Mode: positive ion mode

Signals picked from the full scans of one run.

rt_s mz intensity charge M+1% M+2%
1081 176.972 1.3e1 - - -
1081 204.973 1.0e1 - - -
1081 259.899 4.4e1 - - -
1081 434.735 1.0e1 - - -
1082 512.830 3.5e1 - - -
1082 276.903 3.4e1 - - -
1082 276.898 2.6e1 - - -
1082 642.638 1.2e1 - - -
1082 365.796 1.2e1 - - -
1083 183.992 2.1e1 - - -
1083 247.873 1.9e1 - - -
1083 277.867 1.6e1 - - -
1083 139.000 1.5e1 - - -
1083 421.800 1.2e1 - - -
1083 318.799 2.4e1 - - -
1083 464.730 1.0e1 - - -
1084 127.458 1.9e1 - - -
1084 153.002 1.2e1 - - -
1084 129.957 1.5e1 - - -
1085 406.794 2.3e1 - - -
1085 414.753 9.1e0 - - -
1085 238.377 1.7e1 - - -
1085 131.934 1.7e1 - - -
1085 165.987 1.0e1 - - -
1085 146.981 1.0e1 - - -
1086 285.896 2.2e1 - - -
1086 158.007 1.8e1 - - -
1086 160.972 1.5e1 - - -
1086 217.869 1.5e1 - - -
1086 213.892 1.1e1 - - -
1087 259.895 4.7e1 - - -
1087 318.797 3.0e1 - - -
1087 361.795 2.0e1 - - -
1087 270.894 1.4e1 - - -
1087 115.972 3.7e1 - - -
1087 244.876 3.4e1 - - -
1087 480.725 3.4e1 - - -
1087 318.804 3.3e1 - - -
1087 136.465 1.3e1 - - -
1087 254.859 1.0e1 - - -
